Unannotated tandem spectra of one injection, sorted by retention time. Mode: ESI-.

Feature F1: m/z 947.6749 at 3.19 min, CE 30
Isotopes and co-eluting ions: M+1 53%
mz:466.329 int:100
mz:947.684 int:31
mz:465.316 int:2

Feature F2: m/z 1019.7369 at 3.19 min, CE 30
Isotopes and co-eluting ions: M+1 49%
mz:466.327 int:100
mz:947.681 int:45
mz:540.363 int:32
mz:464.313 int:31
mz:538.337 int:31
mz:1016.521 int:15
mz:947.736 int:15
mz:947.693 int:11

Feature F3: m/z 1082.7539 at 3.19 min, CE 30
mz:1082.754 int:100
mz:904.436 int:5
mz:962.474 int:5
mz:1022.488 int:3
mz:1022.525 int:3
mz:1019.761 int:3
mz:1022.751 int:3
mz:1019.739 int:2
mz:1079.301 int:1
mz:601.279 int:1
mz:1019.721 int:1
mz:600.273 int:1

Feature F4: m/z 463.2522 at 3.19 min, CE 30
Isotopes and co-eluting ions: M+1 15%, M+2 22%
mz:419.232 int:100
mz:463.255 int:49
mz:375.230 int:27
mz:402.261 int:16
mz:389.247 int:16
mz:168.066 int:16
mz:164.074 int:14
mz:271.176 int:13
mz:147.051 int:10
mz:61.992 int:8
mz:375.245 int:8
mz:228.173 int:6
mz:138.069 int:5
mz:433.245 int:4
mz:138.057 int:4
mz:130.087 int:2

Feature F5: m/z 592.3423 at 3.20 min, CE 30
mz:466.331 int:100
mz:533.266 int:2
mz:377.253 int:1
mz:464.848 int:1

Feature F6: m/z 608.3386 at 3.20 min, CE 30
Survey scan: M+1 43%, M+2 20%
mz:548.317 int:100
mz:222.003 int:2
mz:548.375 int:2
mz:532.157 int:1

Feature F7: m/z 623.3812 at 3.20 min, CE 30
mz:141.018 int:100
mz:549.325 int:96
mz:563.276 int:91
mz:549.299 int:75
mz:548.323 int:30
mz:504.279 int:29
mz:142.018 int:27
mz:563.299 int:18
mz:504.240 int:17
mz:549.344 int:15
mz:178.943 int:14
mz:59.014 int:13
mz:543.235 int:12
mz:587.292 int:6
mz:61.987 int:6
mz:60.016 int:2

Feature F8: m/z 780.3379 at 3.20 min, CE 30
mz:706.324 int:100
mz:535.227 int:73
mz:720.264 int:61
mz:706.289 int:57
mz:677.253 int:39
mz:217.003 int:31
mz:706.303 int:20
mz:519.267 int:17

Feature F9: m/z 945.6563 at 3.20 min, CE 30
mz:464.312 int:100
mz:945.664 int:28
mz:921.496 int:7
mz:466.330 int:6
mz:881.470 int:5
mz:939.533 int:3
mz:939.493 int:2
mz:881.439 int:1

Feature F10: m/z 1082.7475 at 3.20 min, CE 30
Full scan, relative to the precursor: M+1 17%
mz:1082.753 int:100
mz:1022.503 int:6
mz:962.485 int:2
mz:904.449 int:2
mz:1022.755 int:2
mz:944.464 int:1
mz:962.450 int:1
mz:945.695 int:1
mz:464.306 int:1
mz:1022.705 int:1

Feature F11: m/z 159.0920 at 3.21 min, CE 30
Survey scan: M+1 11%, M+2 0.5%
mz:59.015 int:100
mz:97.030 int:30
mz:116.923 int:17

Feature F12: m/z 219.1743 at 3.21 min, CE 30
mz:59.014 int:100
mz:219.177 int:82
mz:61.018 int:17
mz:159.093 int:15
mz:159.109 int:11

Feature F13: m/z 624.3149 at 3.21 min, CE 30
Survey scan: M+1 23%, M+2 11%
mz:564.294 int:100
mz:237.980 int:4
mz:178.943 int:3
mz:564.396 int:1
mz:550.315 int:1
mz:624.310 int:1

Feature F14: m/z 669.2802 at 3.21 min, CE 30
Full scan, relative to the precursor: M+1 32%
mz:587.284 int:100
mz:589.287 int:16
mz:631.309 int:12
mz:564.286 int:6
mz:633.321 int:4
mz:588.295 int:3
mz:262.100 int:1
mz:631.356 int:1
mz:569.262 int:1

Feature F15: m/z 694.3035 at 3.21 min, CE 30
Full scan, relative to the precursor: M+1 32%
mz:61.989 int:100
mz:587.292 int:52

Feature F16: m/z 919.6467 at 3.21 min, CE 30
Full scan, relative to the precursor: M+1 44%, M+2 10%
mz:438.296 int:100
mz:466.332 int:7
mz:452.276 int:4
mz:466.351 int:2

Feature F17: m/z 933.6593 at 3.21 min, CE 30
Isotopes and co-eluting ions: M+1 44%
mz:466.332 int:100
mz:452.285 int:9
mz:919.641 int:4
mz:438.294 int:3
mz:467.337 int:2
mz:452.313 int:2
mz:468.334 int:1

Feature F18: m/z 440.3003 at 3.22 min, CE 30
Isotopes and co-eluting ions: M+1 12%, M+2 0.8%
mz:440.302 int:100
mz:438.298 int:24
mz:379.245 int:4
mz:377.252 int:3
mz:140.012 int:2
mz:438.339 int:1
mz:142.015 int:1
mz:78.957 int:1
mz:377.237 int:1

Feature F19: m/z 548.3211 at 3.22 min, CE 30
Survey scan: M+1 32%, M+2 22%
mz:466.328 int:100
mz:548.318 int:66
mz:464.313 int:56
mz:518.261 int:14
mz:485.313 int:9
mz:518.243 int:4
mz:504.268 int:4
mz:375.243 int:4
mz:140.014 int:3
mz:530.238 int:3
mz:504.292 int:3
mz:485.333 int:3
mz:78.957 int:2
mz:486.287 int:2
mz:427.996 int:2
mz:405.283 int:2
mz:464.344 int:1
mz:466.363 int:1
mz:486.272 int:1

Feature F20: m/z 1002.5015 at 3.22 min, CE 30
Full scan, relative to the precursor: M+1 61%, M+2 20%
mz:1002.508 int:100
mz:61.989 int:5
mz:942.501 int:1
mz:999.269 int:1
mz:921.452 int:1

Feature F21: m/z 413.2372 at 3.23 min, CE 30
mz:229.160 int:100
mz:59.018 int:95
mz:130.085 int:94
mz:129.067 int:84
mz:256.202 int:53
mz:255.226 int:53
mz:148.000 int:20

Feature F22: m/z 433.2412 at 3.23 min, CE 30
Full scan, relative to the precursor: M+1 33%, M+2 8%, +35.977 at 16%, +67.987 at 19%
mz:433.240 int:100
mz:228.109 int:84
mz:61.990 int:15
mz:73.045 int:13
mz:116.068 int:12
mz:186.126 int:10
mz:59.007 int:9
mz:116.077 int:8
mz:263.134 int:6

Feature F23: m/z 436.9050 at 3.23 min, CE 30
mz:399.258 int:100
mz:78.966 int:67

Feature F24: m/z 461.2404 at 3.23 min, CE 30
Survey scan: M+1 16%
mz:417.217 int:100
mz:373.217 int:21
mz:431.237 int:12
mz:298.998 int:12
mz:387.225 int:9
mz:148.042 int:5
mz:425.284 int:5

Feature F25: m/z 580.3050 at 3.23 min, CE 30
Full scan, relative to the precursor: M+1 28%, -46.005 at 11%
mz:520.286 int:100
mz:506.333 int:2
mz:162.959 int:1
mz:221.987 int:1
mz:222.003 int:1

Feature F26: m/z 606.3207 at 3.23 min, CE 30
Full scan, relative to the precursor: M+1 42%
mz:546.296 int:100
mz:221.995 int:4
mz:588.280 int:1

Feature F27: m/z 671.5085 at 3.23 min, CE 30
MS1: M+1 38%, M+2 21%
mz:671.513 int:100
mz:124.013 int:1
mz:578.338 int:1
mz:438.305 int:1

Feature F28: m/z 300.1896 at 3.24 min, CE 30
mz:198.990 int:100
mz:138.973 int:90
mz:96.958 int:89
mz:180.984 int:59
mz:196.011 int:53
mz:59.015 int:27
mz:79.959 int:20
mz:138.958 int:19
mz:225.158 int:8
mz:179.982 int:7
mz:142.052 int:7

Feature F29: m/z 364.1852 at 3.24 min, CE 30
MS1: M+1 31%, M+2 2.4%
mz:320.150 int:100
mz:199.979 int:79
mz:164.071 int:57
mz:172.107 int:44
mz:61.988 int:18

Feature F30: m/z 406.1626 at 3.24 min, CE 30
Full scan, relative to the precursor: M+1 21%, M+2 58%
mz:376.151 int:100
mz:406.157 int:25
mz:237.994 int:15
mz:138.050 int:14
mz:116.068 int:13
mz:200.142 int:10
mz:46.995 int:8
mz:240.016 int:8
mz:148.040 int:4
mz:59.013 int:2

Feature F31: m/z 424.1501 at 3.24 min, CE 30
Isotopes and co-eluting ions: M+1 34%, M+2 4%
mz:189.075 int:100
mz:168.067 int:47
mz:74.023 int:31
mz:227.205 int:27

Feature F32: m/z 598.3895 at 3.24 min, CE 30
mz:538.258 int:100
mz:539.325 int:41
mz:347.250 int:30
mz:379.300 int:14
mz:365.278 int:13
mz:548.305 int:12
mz:347.272 int:7
mz:72.995 int:5
mz:535.279 int:4

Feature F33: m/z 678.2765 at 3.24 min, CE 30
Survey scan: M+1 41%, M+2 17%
mz:678.274 int:100
mz:536.258 int:28
mz:618.284 int:17
mz:604.372 int:12
mz:618.389 int:10
mz:319.223 int:7
mz:618.246 int:5
mz:516.272 int:2
mz:117.021 int:2

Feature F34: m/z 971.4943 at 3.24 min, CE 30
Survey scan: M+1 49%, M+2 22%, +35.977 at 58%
mz:953.470 int:100
mz:641.320 int:49
mz:438.287 int:45
mz:641.303 int:44
mz:935.437 int:13

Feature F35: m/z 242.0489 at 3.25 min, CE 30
mz:61.990 int:100

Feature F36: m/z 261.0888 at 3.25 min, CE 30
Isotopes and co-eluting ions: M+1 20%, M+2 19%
mz:175.084 int:100
mz:61.989 int:22

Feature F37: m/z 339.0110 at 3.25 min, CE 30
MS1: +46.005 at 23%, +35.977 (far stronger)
mz:75.008 int:100
mz:127.017 int:75
mz:259.052 int:57
mz:260.959 int:29

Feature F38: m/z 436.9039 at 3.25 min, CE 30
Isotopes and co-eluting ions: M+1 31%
mz:231.029 int:100
mz:256.233 int:79
mz:399.261 int:66
mz:168.058 int:64
mz:61.988 int:26
mz:196.035 int:23
mz:168.073 int:21
mz:140.011 int:19

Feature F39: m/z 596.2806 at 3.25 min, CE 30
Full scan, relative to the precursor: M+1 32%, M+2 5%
mz:536.263 int:100
mz:237.977 int:7
mz:178.939 int:3
mz:536.417 int:1

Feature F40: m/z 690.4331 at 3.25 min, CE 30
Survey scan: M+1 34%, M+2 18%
mz:584.385 int:100
mz:539.317 int:69
mz:598.370 int:58
mz:347.249 int:50
mz:365.264 int:45
mz:598.408 int:29
mz:72.989 int:10
mz:72.996 int:10

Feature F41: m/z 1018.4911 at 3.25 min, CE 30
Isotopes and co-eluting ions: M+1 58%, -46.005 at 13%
mz:958.543 int:100
mz:438.294 int:30
mz:955.491 int:22
mz:61.993 int:8
mz:61.988 int:4

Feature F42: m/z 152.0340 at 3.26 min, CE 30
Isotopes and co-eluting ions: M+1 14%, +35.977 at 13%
mz:122.036 int:100

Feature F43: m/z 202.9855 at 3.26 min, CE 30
mz:59.014 int:100
mz:44.999 int:2
mz:61.020 int:1

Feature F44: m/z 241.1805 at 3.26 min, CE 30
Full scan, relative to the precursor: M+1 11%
mz:225.019 int:100
mz:59.015 int:67
mz:71.011 int:56
mz:116.933 int:43
mz:114.974 int:21
mz:158.962 int:17

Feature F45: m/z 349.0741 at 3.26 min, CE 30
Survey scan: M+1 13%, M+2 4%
mz:248.976 int:100
mz:174.016 int:93
mz:349.073 int:18
mz:102.031 int:5
mz:289.059 int:4
mz:113.996 int:4
mz:102.040 int:2

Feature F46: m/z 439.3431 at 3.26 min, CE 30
mz:378.246 int:100
mz:140.011 int:53
mz:78.958 int:30
mz:377.245 int:15
mz:396.258 int:9
mz:141.013 int:7

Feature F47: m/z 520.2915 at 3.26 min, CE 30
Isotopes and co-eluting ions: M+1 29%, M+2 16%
mz:438.295 int:100
mz:520.289 int:26
mz:439.299 int:14
mz:222.001 int:8
mz:162.965 int:4
mz:484.324 int:4
mz:377.256 int:3
mz:378.238 int:3
mz:140.009 int:1

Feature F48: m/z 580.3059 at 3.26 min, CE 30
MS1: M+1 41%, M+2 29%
mz:520.288 int:100
mz:222.001 int:3
mz:518.633 int:1

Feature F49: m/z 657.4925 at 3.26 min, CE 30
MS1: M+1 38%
mz:657.495 int:100
mz:124.017 int:2

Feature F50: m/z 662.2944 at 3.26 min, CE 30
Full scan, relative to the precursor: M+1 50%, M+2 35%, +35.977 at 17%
mz:662.297 int:100
mz:520.284 int:53
mz:657.485 int:37
mz:657.469 int:10
mz:657.524 int:8

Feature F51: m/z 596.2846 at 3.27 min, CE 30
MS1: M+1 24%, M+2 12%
mz:536.268 int:100
mz:237.982 int:8
mz:178.941 int:3

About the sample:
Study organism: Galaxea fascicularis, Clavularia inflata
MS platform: ABI Sciex 6600 TripleTOF
Preparation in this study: Frozen holobiont ground, extracted with methanol/acetonitrile/water (2:2:1), dried, reconstituted in acetonitrile/water; HILIC (BEH Amide) LC-MS/MS on TripleTOF 6600, IDA, positive and negative modes.
Time: 72 h
Method: HILIC, negative mode
Material: whole coral holobiont
Treatment: heat stress (33 °C)
Title: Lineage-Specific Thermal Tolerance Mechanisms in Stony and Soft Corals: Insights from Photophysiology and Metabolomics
